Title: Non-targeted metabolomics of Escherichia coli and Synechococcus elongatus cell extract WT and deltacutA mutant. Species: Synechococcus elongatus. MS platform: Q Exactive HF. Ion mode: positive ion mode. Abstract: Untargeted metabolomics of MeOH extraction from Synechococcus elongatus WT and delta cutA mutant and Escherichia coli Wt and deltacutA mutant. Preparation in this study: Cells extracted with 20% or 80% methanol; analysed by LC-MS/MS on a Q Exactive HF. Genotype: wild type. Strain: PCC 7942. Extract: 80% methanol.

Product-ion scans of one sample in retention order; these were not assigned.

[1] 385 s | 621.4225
strong (>30%): 74.0970 183.1623
medium (5-30%): 147.1859 185.1593
weak (<5%): 123.1620

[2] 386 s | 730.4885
strong (>30%): 74.0970 183.1623
medium (5-30%): 185.1587 147.1857 218.1620
weak (<5%): 303.3246 292.2285 113.9560 309.8904

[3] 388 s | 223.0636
strong (>30%): 149.0120 131.0016
medium (5-30%): 167.0218 223.0668 56.9654 91.0575 209.0117 73.0474 172.0283 207.0320 93.0543
weak (<5%): 98.9751

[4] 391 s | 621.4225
strong (>30%): 74.0970 183.1618
medium (5-30%): 216.7541 185.1593 147.1855 303.3177

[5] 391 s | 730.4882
strong (>30%): 74.0969 183.1623
medium (5-30%): 185.1594 147.1855 303.3313 292.2272 294.2253
weak (<5%): 403.2954 113.0571

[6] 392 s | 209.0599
strong (>30%): 135.0231 209.0598 123.0234 153.0332 173.0388
medium (5-30%): 133.0076 161.0389 203.9379 191.0495 149.0389 117.0129 147.0226
weak (<5%): 105.0131 158.0389

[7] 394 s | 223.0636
strong (>30%): 149.0121 131.0016
medium (5-30%): 167.0227 56.9655 209.0126 223.0638 91.0578 207.0331 172.0287 73.0472 100.9913 93.0548
weak (<5%): 198.0406

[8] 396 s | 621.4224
strong (>30%): 74.0970 183.1622
medium (5-30%): 216.8682 185.1593 147.1857 303.3280
weak (<5%): 226.9968 169.1391 136.0119

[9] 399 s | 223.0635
strong (>30%): 149.0121 131.0016
medium (5-30%): 167.0224 223.0640 209.0109 91.0579 56.9655 73.0473 207.0326 112.9910 55.9366 213.2496 123.0814 172.0294
weak (<5%): 52.0804

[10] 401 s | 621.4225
strong (>30%): 74.0969 183.1623
medium (5-30%): 185.1599 147.1855
weak (<5%): 284.8335 252.2796

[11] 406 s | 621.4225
strong (>30%): 74.0970 183.1620
medium (5-30%): 185.1593 147.1851
weak (<5%): 68.9905

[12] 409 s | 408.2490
strong (>30%): 74.0969 303.1343 257.1289
medium (5-30%): 285.1227 57.0706 281.6945
weak (<5%): 123.9323 57.8967 247.3113 243.1108 303.3265

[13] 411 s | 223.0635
strong (>30%): 149.0121 131.0018
medium (5-30%): 167.0234 56.9654 223.0638 221.0446 209.0119 73.0474 91.0578 207.0320 112.9913 98.9751 100.9916 75.0443
weak (<5%): 137.1105

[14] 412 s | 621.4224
strong (>30%): 74.0969 183.1621
medium (5-30%): 185.1586 147.1854
weak (<5%): 207.0058

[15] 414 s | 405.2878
strong (>30%): 74.0969
medium (5-30%): 224.2584 185.1584
weak (<5%): 57.8954

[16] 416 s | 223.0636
strong (>30%): 149.0122 131.0014
medium (5-30%): 167.0227 223.0639 56.9655 91.0578 209.0124 172.0281 112.9916 207.0307 73.0472

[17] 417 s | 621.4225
strong (>30%): 74.0970 183.1620
medium (5-30%): 185.1592 147.1859

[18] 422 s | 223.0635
strong (>30%): 149.0119 131.0018
medium (5-30%): 167.0223 56.9654 209.0120 223.0642 91.0578 207.0322 73.0472 98.9757 112.9914

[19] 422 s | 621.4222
strong (>30%): 74.0969 183.1620
medium (5-30%): 185.1590 147.1855
weak (<5%): 222.8610 222.8411

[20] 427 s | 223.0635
strong (>30%): 149.0121 131.0016 167.0227
medium (5-30%): 56.9655 209.0111 223.0638 91.0576 207.0328 73.0472 172.0291 100.9920
weak (<5%): 97.9650

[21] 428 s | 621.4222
strong (>30%): 74.0969 183.1622
medium (5-30%): 216.7576 185.1586 147.1854
weak (<5%): 303.3408 309.6896 477.9775

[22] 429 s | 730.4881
strong (>30%): 74.0970 183.1621
medium (5-30%): 185.1588 147.1854 401.2951
weak (<5%): 613.2526 343.7343 235.1098 63.0121 267.0965 591.1544

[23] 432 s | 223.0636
strong (>30%): 149.0121 131.0018
medium (5-30%): 223.0642 167.0226 56.9655 73.0476 91.0576 112.9912 98.9755 209.0113 207.0317
weak (<5%): 100.9904 176.1046 122.1191 103.9251

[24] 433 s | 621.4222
strong (>30%): 74.0970 183.1623
medium (5-30%): 185.1597 147.1856
weak (<5%): 222.8500

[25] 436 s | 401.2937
strong (>30%): 74.0970
medium (5-30%): 183.1623 218.1978
weak (<5%): 303.3218

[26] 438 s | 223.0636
strong (>30%): 149.0121 131.0018
medium (5-30%): 167.0230 223.0638 56.9656 91.0581 209.0117 73.0475 112.9917 100.9917 207.0323 75.0439
weak (<5%): 102.9964

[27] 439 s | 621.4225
strong (>30%): 74.0970 183.1622
medium (5-30%): 216.7644 185.1593 147.1857
weak (<5%): 303.3072 303.3409 278.7986 393.1503

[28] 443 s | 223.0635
strong (>30%): 149.0121 131.0016
medium (5-30%): 167.0223 91.0576 56.9654 209.0108 73.0473 223.0652 172.0286 207.0325 98.9759 93.0547 86.9752

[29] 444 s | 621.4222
strong (>30%): 74.0970 183.1623
medium (5-30%): 185.1590 147.1858

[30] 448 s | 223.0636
strong (>30%): 149.0121 131.0017
medium (5-30%): 167.0222 56.9653 223.0638 91.0579 209.0108 73.0473 100.9913 112.9908 159.8698
weak (<5%): 100.9547
